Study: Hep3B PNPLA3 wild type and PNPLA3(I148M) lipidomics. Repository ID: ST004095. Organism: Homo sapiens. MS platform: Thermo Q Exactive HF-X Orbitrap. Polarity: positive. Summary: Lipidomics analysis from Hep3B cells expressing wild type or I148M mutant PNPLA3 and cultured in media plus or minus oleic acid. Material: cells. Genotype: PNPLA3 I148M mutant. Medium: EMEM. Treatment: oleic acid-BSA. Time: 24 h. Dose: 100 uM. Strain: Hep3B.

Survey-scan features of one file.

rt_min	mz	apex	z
12.52	760.648	1.7e7	-
12.53	783.570	8.9e6	-
12.55	760.584	3.9e9	1
12.55	1520.162	1.7e8	1
12.56	818.569	2.2e7	1
12.56	766.758	1.3e7	-
12.56	754.486	1.2e7	-
12.59	760.520	1.9e7	-
12.59	1552.130	1.8e7	1
12.62	792.553	1.1e8	1
12.63	1578.144	8.8e6	1
12.65	1546.177	8.8e7	1
12.71	786.600	2.7e9	1
12.71	808.582	1.5e7	1
12.72	1572.193	6.9e7	1
12.72	780.186	8.8e6	-
12.73	1575.205	1.3e7	-
12.76	790.613	1.2e7	-
12.76	757.622	1.1e7	1
12.78	1504.131	2.9e7	1
12.78	577.518	2.7e7	1
12.78	820.584	1.2e7	1
12.78	1478.116	1.2e7	1
12.78	605.546	1.2e7	1
12.79	718.537	3.2e8	1
12.79	882.606	8.7e6	1
12.84	836.616	2.6e7	1
12.84	1462.083	1.7e7	1
12.88	1530.146	3.9e7	1
12.89	603.534	8.3e7	1
12.89	1488.099	7.3e7	1
12.91	744.553	1.3e9	1
12.91	811.603	6.5e7	-
12.91	766.535	1.1e7	1
12.95	810.600	1.2e8	-
12.96	794.568	9.3e7	1
12.96	1512.099	3.5e7	1
12.96	983.874	2.4e7	1
12.99	1554.146	1.8e7	1
13.01	1528.131	1.1e7	1
13.02	768.553	1.3e9	1
13.02	1536.099	8.1e7	1
13.02	627.534	5.9e7	1
13.05	791.564	2.3e7	-
13.09	790.561	4.8e7	-
13.12	605.550	2.3e7	1
13.14	684.556	2.9e7	1
13.17	812.615	8.1e7	1
13.24	603.534	1.1e7	1
13.25	744.553	1.8e8	1
13.31	782.567	1.6e7	1
13.31	758.221	9.6e6	1
13.36	908.621	1.1e7	1
13.37	808.582	2.4e7	1
13.37	631.565	1.1e7	1
13.38	776.559	1.7e7	1
13.38	756.553	9.0e6	1
13.52	589.480	2.4e7	1
13.52	584.524	1.7e7	1
13.52	1155.970	1.0e7	1
13.57	748.585	5.3e7	1
13.57	634.540	1.0e7	1
13.61	660.556	4.2e7	1
13.61	796.583	2.3e7	1
13.61	758.569	2.2e7	1
13.61	665.511	2.1e7	1
13.61	718.574	1.9e7	1
13.63	794.569	2.1e7	1
13.66	732.553	4.6e7	1
13.67	774.600	1.8e8	1
13.67	770.569	1.5e8	1
13.67	800.616	6.0e7	1
13.67	744.590	1.6e7	-
13.72	686.571	2.5e7	1
13.72	838.631	2.3e7	1
13.73	691.526	9.9e6	1
13.76	610.540	5.5e7	1
13.76	339.289	1.9e7	1
13.76	311.258	1.5e7	1
13.76	575.503	1.3e7	1
13.77	615.495	3.9e7	1
13.77	1208.002	1.5e7	1
13.77	631.469	1.4e7	1
13.82	752.558	2.0e7	1
13.85	864.647	9.9e6	1
13.86	782.568	2.0e7	1
13.89	566.550	1.8e7	1
13.89	588.532	1.1e7	1
13.91	548.540	2.1e7	1
13.96	636.556	3.2e7	1
13.96	720.589	1.3e7	1
13.96	657.485	1.1e7	1
13.97	641.511	3.0e7	1
14.05	746.605	3.8e7	1
14.05	702.621	8.9e6	-
14.09	685.624	8.8e6	-
14.11	796.584	4.1e7	1
14.14	846.600	9.7e6	1
14.17	770.569	6.4e7	1
14.24	785.653	5.2e7	1
